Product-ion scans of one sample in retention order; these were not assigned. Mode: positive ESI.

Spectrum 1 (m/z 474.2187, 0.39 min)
86.097	40
97.029	4
127.039	6
129.102	3
132.102	100
133.106	7
145.050	4
243.170	4
260.197	14

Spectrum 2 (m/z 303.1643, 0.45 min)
70.065	4
83.058	4
86.097	33
102.092	4
110.072	100
111.074	7
112.087	3
116.036	3
120.067	8
129.103	4
130.049	6
133.062	12
136.077	4
141.105	5
143.118	38
144.120	5
156.067	4
157.135	8
173.130	4
175.118	4
191.100	5
301.135	4

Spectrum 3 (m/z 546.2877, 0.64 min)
129.066	13
132.101	20
133.061	37
157.134	8
187.072	10
187.144	100
188.147	9
200.103	13
203.139	19
204.099	16
213.159	8
215.139	49
261.118	13
285.143	16
286.176	15
297.142	11
311.071	9
315.131	8
326.172	10
332.157	19
343.198	8
345.165	8

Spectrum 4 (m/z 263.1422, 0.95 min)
74.062	12
86.097	100
87.103	5
102.050	5
104.053	9
110.071	6
120.081	71
133.031	17
150.060	13
166.086	6
261.128	8

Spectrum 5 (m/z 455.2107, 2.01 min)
193.057	6
209.096	5
211.070	8
237.091	13
255.089	14
278.145	13
322.173	41
323.177	8
349.188	9
350.169	10
351.175	6
368.180	26
369.179	8
393.215	9
437.200	21
438.197	6
455.210	100

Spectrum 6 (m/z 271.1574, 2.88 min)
84.044	8
84.082	25
86.096	5
103.055	13
110.072	62
111.074	5
111.092	4
112.088	14
120.081	100
121.084	20
129.102	29
130.105	9
140.082	4
141.114	4
176.119	9
185.104	8
195.114	4
222.124	4
231.124	7
249.142	7
253.166	14
266.172	5

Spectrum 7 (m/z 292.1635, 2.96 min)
86.097	24
110.071	58
120.080	15
122.071	7
132.105	7
138.066	6
152.082	26
162.068	7
166.060	24
167.093	19
179.093	19
195.089	17
197.103	41
202.106	8
206.101	7
207.086	17
208.071	31
224.115	17
225.097	100
226.101	11
252.108	9
280.104	10

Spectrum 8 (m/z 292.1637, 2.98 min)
86.097	25
103.054	4
110.072	61
111.074	5
120.081	11
122.072	8
132.102	6
152.082	26
166.061	20
167.093	19
179.093	18
180.079	5
195.089	15
197.103	36
206.104	9
207.088	10
208.072	32
224.116	10
225.098	100
226.100	13
252.109	8
280.104	8

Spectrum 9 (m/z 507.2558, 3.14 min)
120.080	59
121.084	5
129.102	34
133.061	56
157.097	11
191.118	85
192.121	11
205.097	15
215.102	5
219.113	78
220.116	14
232.128	12
276.134	100
277.137	19
286.154	5
304.164	4
329.196	5
347.208	23
348.210	7
375.202	8
504.738	14
505.241	9

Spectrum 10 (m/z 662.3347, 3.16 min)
86.097	18
133.060	32
173.128	100
174.133	11
189.086	20
199.071	11
201.123	92
216.097	78
217.082	41
229.118	31
234.109	54
314.209	16
315.167	23
330.168	26
331.126	34
349.135	26
429.234	22
444.210	20
462.219	19
530.281	17
622.030	21
662.340	23

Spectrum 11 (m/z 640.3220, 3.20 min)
87.056	6
136.075	24
147.077	5
178.086	8
186.083	5
200.138	12
201.124	10
216.100	7
223.107	100
224.110	17
228.130	5
251.102	28
252.104	9
278.114	10
303.178	15
313.186	6
365.144	25
366.135	8
402.246	8
530.307	5
617.335	18
618.333	8

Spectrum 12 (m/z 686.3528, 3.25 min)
110.071	25
144.065	17
156.077	70
209.091	32
212.103	24
227.102	55
230.113	100
244.129	33
255.145	17
262.139	42
337.151	41
355.162	65
373.172	92
374.175	18
402.211	23
419.203	17
450.737	91
451.238	48
472.240	34
569.304	17
646.330	28
686.353	94

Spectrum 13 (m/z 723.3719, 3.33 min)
101.072	15
110.072	41
209.090	28
227.102	100
245.112	45
287.135	29
298.174	15
316.186	17
326.171	33
344.181	28
358.172	26
439.218	13
441.730	19
492.258	15
503.261	15
542.783	22
543.281	16
551.784	93
552.285	53
552.784	16
646.331	20
723.373	95

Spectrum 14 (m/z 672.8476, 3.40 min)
110.072	51
209.093	23
227.103	100
228.105	17
235.119	14
239.112	11
245.112	34
257.124	29
298.173	10
316.188	16
326.171	29
341.214	11
344.181	21
404.206	13
452.729	16
492.253	14
501.260	72
501.761	51
502.265	18
646.331	21
670.423	16
672.846	52

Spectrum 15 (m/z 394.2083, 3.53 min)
70.066	7
91.054	6
115.086	5
119.049	5
120.080	100
121.084	10
129.102	19
130.065	12
136.075	59
137.078	7
146.060	7
171.148	5
175.085	12
175.115	5
190.083	6
191.117	17
233.091	10
235.106	18
271.173	5
303.176	15
321.209	10
343.208	7

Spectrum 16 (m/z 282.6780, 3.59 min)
112.088	5
119.049	4
129.102	7
136.074	9
152.009	5
152.032	4
163.049	5
167.030	5
168.058	11
169.065	10
189.029	8
196.050	6
197.059	16
213.054	5
214.063	5
225.055	25
229.085	26
242.058	53
253.049	5
257.082	6
270.051	100
271.056	6

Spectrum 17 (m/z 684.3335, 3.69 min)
86.097	8
120.081	24
133.060	12
136.076	35
157.133	6
173.053	6
185.128	11
190.082	22
242.149	7
249.159	6
261.119	17
277.153	8
283.143	96
284.146	17
311.138	100
312.140	20
374.203	16
424.222	34
425.226	11
495.260	10
681.363	7
684.331	10

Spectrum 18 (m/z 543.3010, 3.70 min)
86.097	27
110.071	5
120.080	7
129.102	16
159.113	14
171.113	5
183.112	5
187.109	7
199.108	7
200.139	8
201.122	11
217.081	10
228.133	11
235.091	6
254.148	6
297.155	14
314.134	6
315.165	10
332.145	25
396.223	5
429.197	100
430.201	19

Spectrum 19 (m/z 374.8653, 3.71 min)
70.066	7
103.054	11
110.071	13
120.080	100
121.083	10
129.102	5
130.050	8
147.075	4
166.061	3
185.102	11
195.111	7
207.122	5
217.132	13
235.118	7
237.134	7
245.125	3
254.160	13
282.154	6
284.134	8
304.175	3
351.215	3
366.194	3

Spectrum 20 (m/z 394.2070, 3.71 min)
86.097	24
110.071	38
120.080	100
121.084	13
129.101	9
132.100	7
136.074	7
141.100	6
155.117	11
166.088	7
167.091	7
177.102	27
179.092	7
183.112	8
197.102	26
200.138	13
207.085	11
208.071	10
224.107	7
225.097	43
252.108	12
339.140	15

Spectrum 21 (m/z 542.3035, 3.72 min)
86.096	24
110.071	5
120.081	7
129.102	27
136.075	7
143.118	6
159.112	12
183.112	7
187.106	6
199.108	7
200.138	6
201.123	8
228.133	12
235.093	6
242.186	6
254.149	5
297.154	14
315.165	6
332.143	37
429.196	100
430.199	27
539.267	6

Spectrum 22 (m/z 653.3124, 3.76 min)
86.097	62
145.097	56
166.086	41
173.092	79
175.071	21
197.128	28
203.066	59
215.138	36
237.122	32
288.155	19
312.155	19
316.149	69
330.165	16
338.170	30
357.139	29
375.151	18
399.187	100
400.189	21
417.197	93
418.200	20
470.224	57
488.233	32

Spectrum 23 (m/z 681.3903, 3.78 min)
86.096	39
110.070	16
120.080	28
136.074	31
156.075	64
215.102	43
255.144	46
263.140	16
283.142	44
300.196	17
310.176	32
311.140	34
323.206	22
328.185	91
329.189	23
351.201	29
424.221	16
427.255	49
428.257	17
466.265	100
467.268	34
681.389	77

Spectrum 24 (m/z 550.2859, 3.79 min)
72.082	5
120.081	25
171.148	14
189.122	9
199.143	10
235.107	100
236.111	15
263.102	91
264.106	13
317.148	6
334.175	4
362.170	26
363.173	6
461.238	4

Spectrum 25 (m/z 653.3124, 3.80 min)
86.097	76
120.080	40
145.096	69
166.086	33
173.091	81
197.129	37
203.066	69
215.139	43
217.082	35
242.148	36
296.123	42
299.170	71
314.134	88
316.147	100
399.185	94
413.200	69
417.199	72
427.219	72
470.223	46
498.294	41
526.285	60
544.294	90

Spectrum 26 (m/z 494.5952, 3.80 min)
70.066	12
120.081	4
136.075	49
166.085	3
207.113	17
235.108	4
263.138	100
264.142	8

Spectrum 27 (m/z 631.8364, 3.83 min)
86.097	17
156.076	26
183.112	12
186.087	9
200.139	13
211.107	10
227.102	17
228.134	100
229.134	13
254.149	12
266.124	12
267.108	20
284.134	14
299.170	99
300.171	17
356.144	47
367.233	9
397.219	14
426.215	13
427.218	12
455.212	35
568.296	12

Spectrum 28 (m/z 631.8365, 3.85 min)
86.097	22
136.075	13
156.077	27
183.113	15
186.087	13
200.138	19
211.107	11
227.103	18
228.133	100
229.135	13
254.150	17
266.124	13
267.108	21
284.133	13
299.171	82
300.172	16
356.143	43
397.216	18
426.215	14
427.220	13
455.213	37
568.298	11

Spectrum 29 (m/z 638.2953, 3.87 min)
120.080	25
129.102	22
150.059	8
157.097	11
191.118	49
192.121	7
205.064	9
205.096	8
214.118	8
219.112	64
220.115	9
230.047	11
247.074	22
264.100	43
271.139	12
272.123	12
276.134	100
277.136	18
347.207	34
348.210	7
375.201	14
638.294	9

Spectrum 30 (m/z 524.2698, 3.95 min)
117.065	3
120.080	100
121.084	10
132.101	7
145.060	8
176.106	4
177.102	4
187.143	6
215.138	7
221.127	10
231.112	4
233.149	35
234.151	4
243.133	3
249.122	14
288.133	3
292.128	18
306.143	6
362.206	7
375.165	7
393.175	13
506.259	8

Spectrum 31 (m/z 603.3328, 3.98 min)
86.097	30
132.101	4
136.076	5
145.060	4
173.055	12
185.164	8
187.107	12
207.112	4
219.133	19
240.133	6
258.144	19
260.087	6
286.139	100
287.142	15
300.191	4
318.201	6
339.201	6
357.212	13
373.171	5
385.207	20
386.210	4
472.239	7

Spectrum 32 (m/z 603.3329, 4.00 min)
86.097	42
120.080	8
136.075	57
173.055	16
185.165	10
187.107	14
207.112	44
219.133	23
235.107	26
240.133	8
249.159	13
258.144	27
260.087	7
277.154	6
286.139	100
287.142	13
318.202	8
339.201	7
357.212	17
385.208	17
398.170	11
472.238	7

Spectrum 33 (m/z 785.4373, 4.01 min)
86.097	11
217.117	60
272.123	10
286.139	56
316.186	13
329.181	11
343.161	23
357.177	52
358.178	10
371.228	14
399.223	40
428.250	14
442.266	25
456.245	51
457.247	14
470.260	97
471.263	23
524.307	12
541.332	34
542.336	12
569.328	100
570.331	34

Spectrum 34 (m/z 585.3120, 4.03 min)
86.097	15
110.071	11
120.080	26
129.101	12
136.075	100
137.078	9
157.133	19
184.073	16
191.117	41
199.108	12
201.122	7
203.139	10
219.112	48
220.116	7
227.102	11
249.159	27
259.092	8
277.155	14
356.146	12
382.175	26
383.178	7
539.282	8

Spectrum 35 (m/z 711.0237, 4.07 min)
86.097	16
120.081	7
136.075	7
173.128	100
174.131	8
175.118	10
201.123	39
202.126	6
216.098	4
217.082	5
229.117	8
283.142	7
344.189	6
400.146	5
411.246	7
428.267	5
579.290	5
579.799	4
643.815	4
644.323	6
687.367	10
700.358	4

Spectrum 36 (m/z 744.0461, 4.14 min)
86.097	75
159.112	41
169.096	18
173.128	63
175.118	32
187.107	76
199.179	31
201.123	41
227.175	15
229.118	15
282.180	100
283.182	18
300.191	40
344.188	19
400.145	15
411.244	25
428.273	15
579.292	21
644.316	13
687.369	45
688.373	13
744.047	13

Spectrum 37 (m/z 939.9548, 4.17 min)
120.080	17
129.102	24
136.075	30
147.076	16
242.186	6
277.153	6
283.143	77
284.147	15
310.139	39
311.138	100
312.142	18
424.222	37
425.227	10
438.234	46
439.236	11
495.258	10
551.317	15
552.317	7
698.386	11
784.390	10
784.890	10
939.954	60

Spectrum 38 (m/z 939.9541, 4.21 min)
120.080	27
129.102	32
136.075	44
147.076	18
283.143	81
284.149	14
310.140	40
311.137	100
312.141	21
424.221	39
425.225	12
438.234	39
495.260	13
551.319	18
769.859	13
770.361	13
785.374	10
935.964	18
936.467	34
936.973	22
937.475	21
939.952	49

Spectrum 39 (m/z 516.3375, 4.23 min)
86.097	27
120.080	6
129.101	4
132.101	9
157.133	89
158.135	9
173.128	100
174.131	11
183.111	7
185.128	58
186.132	7
201.122	49
245.185	16
254.149	50
255.153	8
271.058	31
272.063	4
272.160	37
273.161	6
332.216	8
339.239	7
367.232	8

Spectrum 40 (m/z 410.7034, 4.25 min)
84.081	21
86.099	6
104.053	24
113.070	16
120.080	100
129.102	60
133.030	29
141.102	17
143.119	9
150.058	80
151.086	12
159.074	18
169.059	8
186.124	15
207.081	14
243.150	8
281.158	10
297.157	7
326.179	13
336.165	18
354.175	59
355.180	16

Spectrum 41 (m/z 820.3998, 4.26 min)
129.102	11
157.133	7
227.101	8
297.157	5
336.164	9
354.175	24
356.144	13
439.265	34
440.268	7
455.212	6
467.259	33
468.260	9
501.244	6
586.332	15
587.333	5
614.327	18
615.331	8
671.348	5
727.882	27
728.383	21
728.886	11
820.401	100

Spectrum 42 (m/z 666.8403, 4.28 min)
70.066	4
86.097	9
120.080	7
129.101	5
217.118	100
218.121	12
249.123	4
403.192	4
473.732	4
509.253	6
622.025	11

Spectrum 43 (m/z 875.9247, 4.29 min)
86.097	5
120.080	32
129.102	28
133.086	6
136.075	37
217.117	6
242.186	6
277.153	5
283.142	97
284.147	17
310.176	31
311.138	100
312.139	16
423.259	9
424.221	28
425.227	9
495.257	10
570.326	8
699.366	8
720.360	9
720.855	9
875.924	31

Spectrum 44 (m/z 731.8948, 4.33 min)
86.096	22
156.076	38
173.128	98
186.087	20
201.122	100
228.133	40
266.123	20
267.108	33
284.134	32
299.170	67
314.206	32
356.144	61
397.219	33
428.247	24
455.212	68
481.275	21
482.260	30
499.285	71
500.288	22
568.295	30
612.369	26
696.353	21

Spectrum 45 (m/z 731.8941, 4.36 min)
86.097	27
156.076	46
173.128	100
186.086	20
201.122	95
227.102	24
228.133	46
266.123	22
267.108	38
284.134	34
299.170	67
314.206	32
356.144	74
368.190	19
397.217	31
427.217	19
428.247	23
455.212	70
482.261	25
499.286	61
568.296	28
612.367	19

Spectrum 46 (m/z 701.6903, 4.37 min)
86.097	34
120.080	70
129.102	39
136.075	11
155.078	11
187.072	17
187.108	12
200.140	15
215.139	12
227.104	15
228.134	13
233.160	13
356.142	20
372.684	19
373.184	12
421.212	100
421.710	43
422.207	18
470.233	11
550.277	19
571.283	14
592.812	31

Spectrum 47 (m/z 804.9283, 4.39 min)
86.096	48
132.101	18
173.127	16
187.107	23
219.133	100
242.147	18
274.102	36
286.139	12
318.201	15
345.139	28
589.791	52
590.291	29
590.793	13
646.331	41
646.832	31
647.332	13
650.323	20
695.866	23
696.368	15
721.361	37
722.361	16
739.384	16

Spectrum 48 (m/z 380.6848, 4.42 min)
84.081	6
86.097	3
103.054	3
120.080	100
121.084	11
129.101	49
130.063	5
130.104	4
141.101	4
166.089	5
186.123	18
189.099	5
235.106	15
315.181	4
333.191	7

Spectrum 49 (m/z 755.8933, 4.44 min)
86.097	9
183.112	6
186.085	7
199.107	5
200.138	6
211.106	5
227.101	7
228.133	74
229.136	10
254.150	5
299.169	100
300.173	16
356.143	14
367.230	7
384.259	9
386.178	6
404.190	11
412.253	12
455.210	15
532.249	6
550.273	12
755.894	5

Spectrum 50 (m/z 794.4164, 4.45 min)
70.066	5
86.097	19
120.080	21
129.099	6
136.074	8
187.106	100
188.109	11
211.144	6
296.157	5
300.189	18
465.217	16
465.715	6
470.291	9
507.764	5
521.757	13
522.260	10
595.291	16
595.790	6
596.296	5
644.827	13
645.327	7
645.829	6

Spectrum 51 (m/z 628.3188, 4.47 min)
86.095	22
110.070	11
120.080	100
129.102	54
136.074	21
169.097	14
184.073	12
191.117	37
199.106	44
201.119	12
219.112	18
223.106	24
227.102	46
242.185	11
277.115	15
374.171	33
467.754	12
487.254	10
519.266	60
519.766	30
551.281	13
625.031	11

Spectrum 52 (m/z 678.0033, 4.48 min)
86.097	36
120.080	67
129.100	15
150.058	24
185.053	16
205.094	23
207.078	18
207.113	16
212.064	15
217.133	16
230.074	29
235.106	19
297.154	100
298.154	13
325.148	79
326.153	16
344.122	22
354.146	28
499.261	36
499.757	16
548.795	19
605.334	14

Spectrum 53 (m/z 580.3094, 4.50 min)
70.066	4
120.080	18
217.132	88
218.135	14
223.106	20
233.163	20
234.166	4
245.126	100
246.130	15
261.158	15
336.190	6
358.210	37
359.213	8
477.284	4
505.276	5
580.308	15

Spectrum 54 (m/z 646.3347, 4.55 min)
130.064	62
136.074	35
159.091	76
165.053	22
182.080	62
185.163	40
187.084	10
213.158	19
233.127	21
252.131	20
254.148	16
261.121	23
283.127	60
323.205	54
324.208	11
351.200	100
352.203	20
447.201	16
563.349	10
583.319	18
611.315	44
612.315	15

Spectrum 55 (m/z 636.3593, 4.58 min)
86.097	18
120.080	3
175.118	9
197.127	3
212.102	11
225.122	19
226.123	3
243.132	16
244.135	2
325.184	6
356.213	2
428.233	3
445.259	2
450.244	5
458.756	26
459.257	13
459.757	4
515.296	4
515.799	3
575.299	3
592.328	2
636.360	100

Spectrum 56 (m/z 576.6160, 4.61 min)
84.044	9
101.071	7
104.053	15
120.079	100
121.082	11
129.102	22
130.048	39
147.076	52
170.089	7
191.117	32
192.119	6
199.106	23
218.094	7
219.111	10
227.100	39
233.162	7
245.127	9
278.116	13
374.168	34
459.256	6
487.254	8
545.792	7

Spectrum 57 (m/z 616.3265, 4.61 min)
86.096	5
120.080	10
133.084	4
183.112	3
187.106	100
188.109	11
201.122	5
217.082	3
244.090	9
312.152	4
345.140	3
355.122	5
357.174	3
373.131	5
376.186	4
460.165	12
477.982	4
540.002	9
555.238	4
558.014	4
573.247	12
574.247	5

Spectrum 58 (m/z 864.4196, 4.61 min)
120.080	50
130.049	22
147.075	100
191.117	32
199.106	19
218.095	21
219.110	26
227.101	46
246.088	22
278.114	85
359.187	18
374.166	45
390.146	18
392.157	53
470.222	47
548.248	17
616.813	30
617.314	26
755.369	57
755.868	48
756.366	29
864.420	26

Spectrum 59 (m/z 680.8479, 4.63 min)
70.065	5
86.097	7
120.080	13
187.106	100
188.110	12
215.138	6
217.082	5
229.116	4
243.132	5
244.090	6
271.163	8
299.158	15
300.159	4
300.188	5
312.153	4
345.136	3
373.132	3
376.184	5
446.225	5
460.167	7
573.249	3
678.356	4

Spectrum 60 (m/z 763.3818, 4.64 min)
120.080	41
129.101	21
133.060	70
177.101	72
199.106	20
205.096	100
206.098	12
227.100	39
232.126	18
276.132	30
289.148	10
298.138	10
374.170	36
436.214	10
487.253	13
545.795	14
559.793	9
617.307	10
625.821	49
626.321	45
626.821	19
763.377	10

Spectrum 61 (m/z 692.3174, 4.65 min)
86.095	27
120.080	19
129.102	14
130.062	10
158.093	14
159.090	100
173.127	58
186.086	19
187.106	63
199.105	12
201.122	37
227.100	15
228.133	18
299.168	19
319.109	18
336.135	19
345.168	16
351.203	13
356.139	25
357.188	19
455.212	17
690.367	23

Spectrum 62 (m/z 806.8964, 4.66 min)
120.080	94
121.083	10
129.101	10
133.060	38
199.106	8
227.101	22
232.128	9
247.105	6
289.147	7
292.127	100
293.129	17
335.168	6
363.163	32
364.167	6
374.168	24
436.216	7
487.252	10
625.818	24
626.321	20
626.822	9
764.388	8
806.897	13

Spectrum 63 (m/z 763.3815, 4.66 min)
120.080	73
129.102	29
133.059	75
159.089	11
177.100	74
199.106	28
205.096	100
206.099	19
227.102	41
232.128	18
276.130	37
298.136	16
374.168	37
436.217	11
459.257	14
487.250	14
510.259	11
545.792	18
615.344	13
625.820	56
626.323	48
626.818	19

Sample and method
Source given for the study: food metagenome
Acquired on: maXis
Method: dilution 1x
Material: soylent
Study: GFOP - subsets - Qemistree
MassIVE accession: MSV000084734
